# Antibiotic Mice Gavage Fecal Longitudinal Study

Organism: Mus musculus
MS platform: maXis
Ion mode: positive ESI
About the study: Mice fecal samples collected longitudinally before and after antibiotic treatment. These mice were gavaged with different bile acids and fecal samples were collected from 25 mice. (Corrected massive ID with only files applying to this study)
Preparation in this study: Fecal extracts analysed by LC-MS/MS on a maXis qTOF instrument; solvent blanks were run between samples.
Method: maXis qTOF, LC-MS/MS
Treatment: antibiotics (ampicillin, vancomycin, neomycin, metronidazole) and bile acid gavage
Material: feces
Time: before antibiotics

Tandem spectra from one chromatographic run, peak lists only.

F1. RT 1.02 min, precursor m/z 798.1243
	159.068=3%
	160.076=100%
	161.054=4%
	161.078=18%
	177.100=16%
	178.078=3%
	510.291=2%
	622.016=4%

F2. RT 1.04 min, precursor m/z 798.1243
	160.075=100%
	161.077=11%
	162.076=5%
	168.063=4%
	177.100=17%
	555.658=4%
	605.099=5%
	622.033=22%
	672.115=5%

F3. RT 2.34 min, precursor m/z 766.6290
	138.053=8%
	141.057=11%
	181.063=12%
	186.077=7%
	199.064=9%
	204.086=100%
	217.060=20%
	217.081=46%
	218.076=16%
	366.131=14%

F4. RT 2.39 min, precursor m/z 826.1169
	146.064=10%
	188.067=100%
	189.073=12%
	204.090=13%
	205.097=42%
	482.169=7%
	565.088=6%
	621.956=8%
	622.030=92%
	623.030=26%

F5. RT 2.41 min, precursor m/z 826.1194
	181.060=5%
	188.068=59%
	189.070=8%
	204.089=17%
	205.099=26%
	347.144=7%
	532.593=6%
	622.031=100%
	623.025=13%
	799.287=6%

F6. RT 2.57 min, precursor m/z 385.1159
	112.051=100%
	113.057=14%
	120.044=10%
	144.062=13%
	147.054=65%
	153.133=7%
	190.062=60%
	191.062=11%
	209.099=9%
	222.144=7%

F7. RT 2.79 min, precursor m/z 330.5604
	130.086=14%
	162.054=100%
	202.018=9%
	208.061=20%
	238.035=12%
	246.007=10%
	256.045=12%
	264.012=22%
	268.199=8%
	282.023=39%

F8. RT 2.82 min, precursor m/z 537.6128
	162.054=56%
	190.050=36%
	208.059=100%
	209.062=9%
	282.030=14%
	294.213=4%
	453.059=79%
	454.063=17%
	471.071=21%
	472.079=5%

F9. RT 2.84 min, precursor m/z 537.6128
	162.054=47%
	190.049=37%
	191.054=8%
	208.059=100%
	209.064=5%
	282.030=17%
	330.096=7%
	453.060=83%
	454.060=28%
	471.069=25%

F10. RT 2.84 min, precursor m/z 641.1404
	162.054=17%
	190.050=17%
	191.057=2%
	208.059=100%
	209.061=10%
	230.041=43%
	231.044=3%
	453.061=47%
	454.064=15%
	471.069=11%

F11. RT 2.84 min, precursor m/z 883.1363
	190.048=6%
	208.060=22%
	378.031=7%
	396.037=15%
	424.035=29%
	467.027=6%
	468.024=38%
	469.032=100%
	470.034=29%
	471.036=15%

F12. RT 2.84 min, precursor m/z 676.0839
	190.048=29%
	208.063=23%
	311.166=26%
	378.026=26%
	379.035=18%
	396.040=43%
	423.026=33%
	424.038=33%
	469.031=100%
	470.035=21%

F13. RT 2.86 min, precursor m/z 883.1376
	208.060=22%
	378.025=9%
	397.040=6%
	424.031=11%
	467.038=6%
	468.024=44%
	468.981=7%
	469.030=100%
	470.037=31%
	471.037=8%

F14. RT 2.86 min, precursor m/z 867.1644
	203.052=4%
	208.058=22%
	453.062=100%
	454.064=18%
	456.065=5%
	471.069=29%
	472.067=11%
	490.210=5%
	520.293=4%
	660.106=4%

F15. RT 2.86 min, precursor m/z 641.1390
	162.053=14%
	190.048=16%
	208.060=100%
	209.064=15%
	225.073=6%
	230.041=35%
	453.019=5%
	453.061=64%
	454.070=6%
	471.083=6%

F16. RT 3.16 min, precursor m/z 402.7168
	120.079=5%
	136.077=7%
	144.104=5%
	146.059=39%
	147.112=8%
	151.109=4%
	174.053=15%
	192.064=21%
	214.046=100%
	266.039=5%

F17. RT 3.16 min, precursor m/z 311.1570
	94.059=10%
	101.051=8%
	108.043=13%
	116.073=8%
	120.078=12%
	136.039=100%
	137.041=22%
	159.112=8%
	175.119=9%
	222.166=7%

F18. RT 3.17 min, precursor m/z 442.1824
	120.080=11%
	159.076=5%
	178.091=5%
	198.092=8%
	214.047=100%
	215.049=10%
	233.114=9%
	251.124=86%
	252.127=10%
	357.181=5%

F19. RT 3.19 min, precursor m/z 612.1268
	146.062=12%
	192.062=20%
	212.101=10%
	230.013=19%
	234.136=11%
	248.022=11%
	266.032=67%
	421.064=100%
	422.071=29%
	439.075=21%

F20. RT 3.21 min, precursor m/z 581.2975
	192.065=14%
	202.080=100%
	214.047=14%
	245.125=20%
	273.116=88%
	274.121=19%
	375.160=28%
	392.199=10%
	457.279=18%
	458.276=11%

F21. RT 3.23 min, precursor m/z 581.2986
	192.065=8%
	201.124=10%
	202.083=70%
	203.086=9%
	256.095=9%
	273.117=100%
	375.163=12%
	392.200=17%
	420.193=11%
	457.270=20%

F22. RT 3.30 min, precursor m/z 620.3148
	206.113=12%
	393.969=19%
	415.969=18%
	455.982=15%
	475.992=23%
	477.991=29%
	536.275=19%
	540.006=100%
	558.015=36%
	566.283=12%

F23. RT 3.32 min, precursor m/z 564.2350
	120.078=6%
	136.077=7%
	137.058=7%
	145.025=6%
	177.054=100%
	178.057=15%
	201.110=6%
	250.140=11%
	267.169=56%
	268.171=9%

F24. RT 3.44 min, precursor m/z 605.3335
	150.090=37%
	180.100=41%
	206.117=100%
	275.174=54%
	384.224=24%
	520.277=72%
	521.283=25%
	532.273=24%
	550.292=53%
	551.295=23%

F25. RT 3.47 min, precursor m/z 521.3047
	157.096=21%
	157.133=52%
	169.132=57%
	175.116=17%
	185.090=21%
	185.127=100%
	197.127=25%
	272.159=27%
	284.162=18%
	473.279=28%

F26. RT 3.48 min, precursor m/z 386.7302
	127.084=13%
	129.103=14%
	130.088=14%
	147.110=18%
	187.107=100%
	188.109=23%
	193.097=13%
	215.105=15%
	260.193=21%
	299.167=21%

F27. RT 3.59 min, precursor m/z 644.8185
	84.046=9%
	126.056=100%
	129.100=7%
	186.070=12%
	197.133=7%
	204.084=54%
	205.095=7%
	214.117=17%
	314.195=7%
	642.323=7%

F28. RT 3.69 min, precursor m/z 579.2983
	116.072=13%
	130.087=20%
	166.082=13%
	176.090=100%
	263.137=18%
	264.144=12%
	271.161=18%
	289.174=64%
	317.164=32%
	464.246=14%

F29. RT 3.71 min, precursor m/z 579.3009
	116.067=10%
	120.080=21%
	130.080=9%
	176.090=100%
	177.092=28%
	263.135=21%
	289.179=37%
	317.170=21%
	323.151=11%
	555.206=9%

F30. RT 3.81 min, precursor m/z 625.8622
	116.070=7%
	187.141=8%
	263.136=14%
	335.180=7%
	363.173=10%
	510.245=6%
	584.348=7%
	622.026=37%
	623.031=100%
	624.031=20%
